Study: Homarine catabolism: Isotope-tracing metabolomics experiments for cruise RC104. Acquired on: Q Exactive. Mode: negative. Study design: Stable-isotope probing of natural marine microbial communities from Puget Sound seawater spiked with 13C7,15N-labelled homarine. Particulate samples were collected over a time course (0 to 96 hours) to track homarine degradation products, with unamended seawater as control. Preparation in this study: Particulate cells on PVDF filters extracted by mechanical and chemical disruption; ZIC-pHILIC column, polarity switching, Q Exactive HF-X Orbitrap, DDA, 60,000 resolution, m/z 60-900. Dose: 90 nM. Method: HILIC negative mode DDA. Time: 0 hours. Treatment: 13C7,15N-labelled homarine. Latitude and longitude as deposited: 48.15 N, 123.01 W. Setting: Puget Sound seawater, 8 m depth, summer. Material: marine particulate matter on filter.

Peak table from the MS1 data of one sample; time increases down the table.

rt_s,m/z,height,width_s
1468,97.0111,5.2e4,28
1468,162.9978,4.8e4,5
1468,142.0498,4.4e4,6
1470,168.0769,8.4e4,51
1470,163.0503,8.1e4,48
1470,198.0513,6.9e4,25
1470,61.0018,7.2e4,7
1470,295.9225,7.0e4,25
1470,183.0403,6.3e4,25
1471,108.0384,7.1e4,28
1472,813.7294,8.6e4,13
1472,206.0678,7.6e4,22
1472,77.0132,7.3e4,28
1472,143.1066,6.4e4,44
1472,99.0075,6.3e4,5
1473,157.0608,7.8e4,22
1473,230.0680,7.8e4,9
1473,115.0289,7.8e4,23
1473,342.3895,7.7e4,7
1473,98.0428,7.0e4,15
1473,206.0566,6.5e4,9
1473,780.7414,5.7e4,7
1474,91.0208,8.1e4,45
1474,138.0379,7.9e4,30
1474,220.9503,7.7e4,9
1474,399.8835,7.2e4,9
1475,171.0402,8.6e4,22
1475,151.0251,8.0e4,31
1475,109.0224,6.1e4,5
1476,75.0187,8.7e4,9
1476,160.9533,8.0e4,35
1476,118.0035,7.2e4,27
1478,486.8541,6.3e4,6
1479,203.9861,7.8e4,5
1479,420.8770,7.8e4,3
1479,112.0266,8.5e4,6
1479,348.8936,6.7e4,6
1481,261.9176,7.8e4,8
1481,162.9976,6.4e4,18
1482,196.0721,8.3e4,33
1483,172.0619,8.1e4,9
1483,231.9424,8.0e4,13
1483,602.7996,7.4e4,11
1483,310.9350,7.0e4,18
1483,75.0187,6.6e4,5
1483,716.7879,6.5e4,11
1483,548.8286,6.2e4,6
1483,192.0771,7.5e4,6
1485,184.0719,6.8e4,36
1485,146.0713,8.4e4,12
1485,96.0442,8.3e4,31
1485,84.0208,7.0e4,13
1485,295.9224,6.3e4,7
1486,173.0824,7.9e4,10
1488,183.0403,6.9e4,8
1488,123.6991,6.4e4,11
1490,172.0508,8.5e4,21
1490,61.0256,8.1e4,9
1490,93.9897,7.8e4,12
1491,230.9238,7.8e4,8
1493,139.9930,7.8e4,8
1493,61.0089,7.5e4,8
1495,486.8543,8.4e4,9
1496,792.2400,7.7e4,8
1496,125.9797,7.3e4,8
